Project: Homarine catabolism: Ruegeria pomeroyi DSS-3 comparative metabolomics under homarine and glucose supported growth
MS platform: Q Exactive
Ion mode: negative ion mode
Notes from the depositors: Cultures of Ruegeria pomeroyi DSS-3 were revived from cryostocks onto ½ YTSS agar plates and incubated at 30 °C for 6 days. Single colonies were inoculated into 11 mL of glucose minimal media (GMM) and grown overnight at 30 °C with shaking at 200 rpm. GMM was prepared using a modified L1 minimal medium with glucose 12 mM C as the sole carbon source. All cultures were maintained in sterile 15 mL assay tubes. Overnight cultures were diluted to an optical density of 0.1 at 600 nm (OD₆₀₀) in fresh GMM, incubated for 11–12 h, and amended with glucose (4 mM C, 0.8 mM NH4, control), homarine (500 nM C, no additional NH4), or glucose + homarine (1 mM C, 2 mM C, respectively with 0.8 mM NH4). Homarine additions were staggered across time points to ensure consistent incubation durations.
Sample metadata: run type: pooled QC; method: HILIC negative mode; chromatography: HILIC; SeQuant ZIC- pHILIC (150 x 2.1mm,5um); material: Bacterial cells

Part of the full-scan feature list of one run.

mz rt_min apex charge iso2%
76.969 14.98 3.5e5 - -
107.035 15.08 2.9e5 - -
61.987 15.14 8.0e5 - -
80.964 15.14 6.8e5 - -
61.987 15.21 8.1e5 - -
80.964 15.30 5.2e5 - -
76.969 15.40 3.7e5 - -
75.007 15.41 3.3e5 - -
96.959 15.46 4.3e6 - -
61.987 15.46 1.0e6 - -
172.957 15.46 5.3e5 - -
91.029 15.52 5.5e5 - -
80.964 15.56 3.7e5 - -
76.969 15.57 3.6e5 - -
68.013 15.67 4.0e5 - -
109.039 15.68 1.2e6 - -
82.029 15.68 4.5e5 - -
92.024 15.68 3.8e5 - -
122.035 15.68 3.7e5 - -
83.024 15.75 1.0e6 - -
82.029 15.75 3.2e5 - -
80.964 15.84 3.4e5 - -
82.029 15.95 3.8e5 - -
80.964 15.95 3.7e5 - -
132.056 15.97 9.3e5 - -
145.051 15.97 6.2e5 - -
91.029 15.97 6.0e5 - -
136.051 15.97 4.1e5 - -
65.013 15.97 3.7e5 - -
131.035 15.97 3.6e5 - -
163.062 15.97 3.6e5 - -
105.045 15.97 3.5e5 - -
121.051 15.97 3.3e5 - -
118.040 15.97 3.2e5 - -
157.051 15.97 3.1e5 - -
171.067 15.97 3.0e5 - -
80.964 16.01 3.6e5 - -
116.927 16.11 6.7e5 - -
80.964 16.16 4.2e5 - -
61.987 16.19 7.7e5 - -
83.024 16.25 1.1e6 - -
81.045 16.25 5.2e5 - -
92.024 16.25 4.0e5 - -
80.964 16.76 4.4e5 - -
116.927 16.90 3.0e5 - -
109.039 16.91 1.2e6 - -
91.029 16.91 6.2e5 - -
82.029 16.91 4.6e5 - -
68.013 16.91 4.5e5 - -
136.050 16.91 3.6e5 1 -
131.035 16.91 3.0e5 - -
65.013 16.93 4.4e5 - -
76.969 16.94 3.1e5 - -
80.964 16.96 4.0e5 - -
96.959 17.01 4.1e5 - -
96.959 17.18 3.9e5 - -
80.964 17.23 3.3e5 - -
61.987 17.29 8.5e5 - -
96.959 17.29 4.2e5 - -
80.964 17.29 3.9e5 - -
81.045 17.39 5.1e5 - -
80.964 17.39 3.8e5 - -
81.045 17.48 4.9e5 - -
61.987 17.64 7.7e5 - -
91.029 17.70 6.1e5 - -
96.959 17.83 3.0e5 - -
80.964 17.91 4.9e5 - -
122.035 17.94 4.2e5 - -
91.029 17.95 6.8e5 - -
120.056 17.95 3.6e5 - -
121.051 17.95 3.6e5 - -
134.035 17.95 3.4e5 - -
61.987 17.99 7.9e5 - -
74.993 18.00 9.1e5 - -
68.013 18.02 5.7e5 - -
81.045 18.02 5.6e5 1 -
65.013 18.02 5.1e5 - -
136.051 18.02 4.7e5 1 -
82.029 18.02 4.6e5 - -
105.045 18.02 3.2e5 - -
66.008 18.02 3.1e5 - -
68.013 18.38 4.3e5 - -
80.964 18.39 3.7e5 - -
61.987 18.47 6.5e5 - -
91.029 18.52 5.7e5 - -
65.013 18.52 4.2e5 - -
61.987 18.65 6.9e5 - -
105.045 18.85 3.3e5 - -
61.987 18.91 5.7e5 - -
91.029 18.95 7.0e5 - -
80.964 18.98 3.2e5 - -
68.013 19.01 5.8e5 - -
122.035 19.01 4.6e5 - -
134.035 19.01 3.6e5 - -
66.008 19.01 3.5e5 - -
120.056 19.01 3.3e5 - -
80.964 19.15 3.7e5 - -
74.993 19.21 9.0e5 - -
61.987 19.23 6.8e5 - -
82.029 19.23 4.4e5 - -
109.039 19.36 1.5e6 - -
92.024 19.36 5.9e5 - -
122.035 19.36 5.5e5 - -
82.029 19.36 5.3e5 - -
120.056 19.36 4.6e5 1 -
134.035 19.36 4.6e5 - -
121.051 19.36 4.5e5 - -
131.035 19.36 4.3e5 - -
75.007 19.51 2.9e5 - -
82.029 19.53 4.1e5 1 -
130.040 19.53 3.0e5 - -
91.029 19.56 8.0e5 - -
134.035 19.56 4.0e5 - -
112.984 19.56 3.2e5 - -
91.029 19.75 6.6e5 - -
122.035 19.77 3.8e5 - -
80.964 19.92 5.1e5 - -
61.987 19.96 7.2e5 - -
61.987 20.14 6.1e5 - -
68.013 20.16 7.6e5 - -
122.035 20.16 5.1e5 - -
82.029 20.16 4.8e5 1 -
95.024 20.16 3.4e5 - -
86.023 20.16 3.0e5 - -
65.013 20.17 6.1e5 - -
81.045 20.17 5.7e5 - -
91.029 20.25 8.8e5 - -
134.035 20.25 4.5e5 - -
121.051 20.25 3.6e5 1 -
82.029 20.28 5.3e5 - -
136.051 20.33 6.8e5 - -
92.024 20.33 5.7e5 - -
61.987 20.50 6.6e5 - -
136.051 20.57 5.5e5 - -
65.013 20.58 5.6e5 - -
120.056 20.66 3.7e5 1 -
81.045 20.68 5.0e5 - -
61.987 20.69 6.2e5 - -
80.964 20.76 3.8e5 - -
91.029 20.93 7.5e5 - -
68.013 20.98 7.3e5 - -
82.029 20.98 5.7e5 - -
81.045 20.98 5.6e5 - -
86.023 20.98 3.4e5 - -
107.024 20.98 3.3e5 - -
95.024 20.98 3.1e5 - -
61.987 21.02 6.9e5 - -
91.029 21.12 7.8e5 - -
92.024 21.12 4.7e5 - -
120.055 21.12 4.0e5 - -
61.987 21.21 6.7e5 - -
90.970 21.23 9.0e5 - -
80.964 21.26 4.7e5 - -
91.029 21.40 9.1e5 - -
68.013 21.40 7.3e5 - -
61.987 21.40 6.9e5 - -
65.013 21.40 5.9e5 - -
92.024 21.40 5.5e5 - -
81.045 21.40 5.1e5 - -
124.050 21.40 3.4e5 - -
118.040 21.51 4.1e5 - -
122.035 21.52 6.7e5 - -
131.035 21.52 4.8e5 1 -
120.056 21.52 4.6e5 1 -
121.051 21.52 3.9e5 - -
112.984 21.52 3.2e5 - -
92.024 21.71 5.5e5 - -
90.970 21.90 8.9e5 - -
122.035 21.93 5.2e5 - -
92.024 21.93 4.9e5 - -
90.970 21.96 8.9e5 - -
82.029 22.06 6.3e5 1 -
120.055 22.06 3.9e5 - -
122.035 22.07 6.3e5 - -
80.964 22.20 3.8e5 - -
121.051 22.23 4.5e5 - -
125.034 22.23 3.4e5 - -
82.040 22.23 3.1e5 - -
91.029 22.25 9.8e5 - -
65.013 22.25 7.4e5 - -
82.029 22.25 7.1e5 - -
122.035 22.25 6.8e5 - -
92.024 22.25 6.6e5 1 -
134.035 22.25 5.8e5 1 -
81.045 22.25 5.7e5 - -
95.024 22.25 4.3e5 1 -
61.987 22.32 7.1e5 - -
91.029 22.53 7.3e5 - -
81.045 22.58 5.2e5 - -
90.970 22.61 1.0e6 - -
61.987 22.67 7.6e5 - -
112.984 22.67 3.5e5 - -
80.964 22.73 4.8e5 - -
68.013 22.75 1.2e6 - -
65.013 22.75 9.3e5 - -
122.035 22.75 8.2e5 - -
107.024 22.86 5.5e5 1 -
121.051 22.86 5.3e5 - -
98.023 22.86 5.2e5 - -
105.045 22.86 4.7e5 - -
75.007 22.86 3.6e5 - -
94.992 22.90 3.4e5 - -
81.045 22.93 6.5e5 - -
93.008 22.93 3.2e5 - -
107.024 22.95 6.0e5 - -
92.024 22.98 8.4e5 - -
124.050 22.98 4.5e5 - -
132.983 22.98 3.1e5 - -
122.035 23.06 1.1e6 - -
65.013 23.07 1.0e6 - -
82.029 23.07 9.3e5 - -
132.983 23.13 3.8e5 - -
118.040 23.20 4.0e5 - -
90.970 23.21 1.4e6 - -
107.024 23.21 7.3e5 - -
80.964 23.21 4.7e5 - -
86.023 23.24 7.6e5 - -
108.019 23.24 5.9e5 - -
92.024 23.27 9.4e5 - -
81.045 23.32 7.1e5 - -
108.019 23.32 6.2e5 - -
121.051 23.32 5.3e5 1 -
96.008 23.32 4.7e5 - -
107.024 23.34 9.1e5 - -
66.008 23.34 8.8e5 - -
93.008 23.34 4.5e5 - -
133.051 23.37 3.9e5 - -
107.043 23.38 3.7e5 - -
74.993 23.43 1.7e6 - -
92.024 23.43 1.3e6 - -
107.024 23.43 9.8e5 - -
96.008 23.43 6.0e5 - -
61.001 23.43 3.8e5 - -
107.035 23.44 2.2e6 - -
120.019 23.44 3.1e5 - -
81.045 23.47 8.7e5 - -
99.019 23.47 7.3e5 - -
97.039 23.47 6.2e5 - -
86.023 23.50 9.5e5 - -
86.023 23.55 1.1e6 - -
99.019 23.55 9.1e5 - -
69.008 23.55 7.1e5 - -
96.008 23.55 6.6e5 - -
76.987 23.55 6.3e5 - -
80.964 23.55 5.9e5 - -
94.992 23.55 4.9e5 - -
171.067 23.55 3.5e5 - -
132.056 23.58 1.7e6 - -
82.029 23.58 1.3e6 - -
105.045 23.58 8.1e5 - -
159.067 23.58 4.3e5 - -
95.024 23.60 1.2e6 - -
112.984 23.61 5.1e5 - -
125.034 23.63 1.3e6 - -
92.024 23.64 1.5e6 - -
107.024 23.64 1.4e6 - -
69.008 23.64 6.9e5 - -
138.030 23.64 5.0e5 - -
93.008 23.66 7.3e5 - -
133.051 23.66 5.2e5 - -
94.992 23.66 4.9e5 - -
119.024 23.67 7.8e5 - -
202.073 23.67 2.9e5 - -
108.019 23.70 1.1e6 - -
145.051 23.70 1.1e6 - -
106.040 23.78 6.7e6 - -
66.008 23.78 1.1e6 - -
105.045 23.78 8.4e5 - -
121.040 23.80 1.2e6 - -
120.056 23.80 7.1e5 - -
94.992 23.81 5.2e5 - -
107.024 23.83 1.8e6 - -
69.008 23.83 9.4e5 - -
75.007 23.83 9.3e5 - -
72.992 23.83 7.0e5 - -
65.997 23.84 1.4e6 - -
137.035 23.84 1.1e6 - -
119.024 23.84 8.8e5 - -
189.077 23.84 4.9e5 - -
187.062 23.84 4.6e5 - -
157.051 23.86 4.5e5 - -
147.067 23.86 3.5e5 - -
116.024 23.88 4.3e5 - -
82.029 23.89 1.8e6 - -
69.008 23.91 9.8e5 - -
85.003 23.92 5.3e5 - -
113.034 23.95 1.1e6 - -
81.045 23.95 1.0e6 - -
90.970 24.00 1.8e6 - -
114.018 24.00 8.6e5 - -
80.964 24.00 8.1e5 - -
92.024 24.03 2.0e6 - -
82.029 24.03 1.9e6 - -
134.035 24.03 1.7e6 - -
66.008 24.03 1.5e6 - -
121.040 24.03 1.3e6 - -
69.008 24.03 1.2e6 - -
97.039 24.03 1.1e6 - -
119.024 24.03 1.0e6 - -
124.050 24.03 9.3e5 - -
93.008 24.03 8.9e5 - -
138.030 24.03 8.0e5 - -
150.066 24.03 7.8e5 - -
148.961 24.03 2.8e5 - -
74.023 24.05 1.4e6 - -
72.992 24.05 9.2e5 - -
85.003 24.05 6.9e5 - -
121.051 24.05 6.5e5 1 -
173.046 24.05 4.3e5 - -
135.055 24.05 3.4e5 - -
73.016 24.06 9.3e5 - -
75.007 24.11 1.2e6 - -
75.007 24.16 1.2e6 - -
85.003 24.16 6.6e5 - -
96.008 24.19 1.6e6 - -
108.019 24.19 1.5e6 - -
93.008 24.20 8.6e5 - -
133.040 24.20 5.3e5 - -
72.992 24.26 9.9e5 - -
96.008 24.28 1.5e6 - -
74.993 24.28 1.4e6 - -
73.016 24.28 1.4e6 - -
138.030 24.28 8.5e5 - -
112.998 24.28 2.9e5 - -
134.035 24.30 1.7e6 - -
137.046 24.30 3.4e5 - -
66.008 24.31 1.7e6 - -
137.035 24.31 1.5e6 - -
97.039 24.31 1.4e6 - -
121.040 24.31 1.3e6 - -
119.024 24.31 1.2e6 - -
114.018 24.31 1.0e6 - -
112.003 24.31 5.4e5 - -
82.040 24.31 5.0e5 - -
93.008 24.39 9.3e5 - -
72.008 24.39 6.4e5 - -
97.039 24.45 1.2e6 - -
101.034 24.45 3.9e5 - -
96.008 24.47 1.6e6 - -
61.987 24.47 9.4e5 - -
112.003 24.47 4.1e5 - -
74.993 24.51 1.4e6 - -
99.019 24.54 2.2e6 - -
72.992 24.54 1.4e6 - -
119.024 24.54 1.4e6 - -
80.964 24.54 8.9e5 - -
148.051 24.56 2.4e6 - -
75.007 24.56 1.7e6 - -
121.040 24.56 1.6e6 1 -
93.008 24.56 1.4e6 - -
163.062 24.56 1.0e6 - -
105.045 24.56 9.4e5 - -
149.046 24.56 8.3e5 - -
120.019 24.56 7.9e5 - -
118.040 24.56 7.7e5 - -
123.055 24.56 7.6e5 - -
94.029 24.56 7.1e5 - -
135.019 24.56 7.1e5 - -
131.035 24.56 6.6e5 - -
133.040 24.56 6.1e5 - -
179.057 24.56 6.0e5 - -
191.057 24.56 5.9e5 - -
151.050 24.56 5.6e5 - -
82.040 24.56 4.8e5 - -
162.030 24.56 3.7e5 - -
132.019 24.56 3.1e5 - -
150.030 24.57 1.1e6 1 -
162.066 24.57 6.0e5 - -
119.024 24.60 1.5e6 - -
132.056 24.60 1.4e6 - -
90.008 24.60 7.5e5 - -
126.030 24.60 7.0e5 - -
120.056 24.60 7.0e5 1 -
178.061 24.60 6.9e5 - -
146.035 24.60 6.7e5 - -
135.030 24.60 5.0e5 - -
176.046 24.60 4.7e5 - -
149.035 24.60 4.6e5 1 18
156.041 24.60 3.7e5 - -
109.039 24.62 7.9e6 1 -
122.035 24.62 4.0e6 - -
91.029 24.62 3.1e6 - -
136.051 24.62 3.1e6 1 -
134.035 24.62 2.2e6 - -
107.035 24.62 2.1e6 - -
137.035 24.62 1.9e6 - -
97.039 24.62 1.6e6 - -
110.035 24.62 1.3e6 - -
140.045 24.62 1.0e6 - -
80.964 24.62 1.0e6 - -
139.050 24.62 9.1e5 - -
175.062 24.62 8.6e5 1 -
130.040 24.62 6.9e5 - -
161.046 24.62 6.6e5 - -
160.051 24.62 5.9e5 - -
67.029 24.62 5.5e5 - -
154.061 24.62 4.9e5 - -
143.045 24.62 4.3e5 - -
193.072 24.62 4.2e5 - -
205.073 24.62 4.0e5 - -
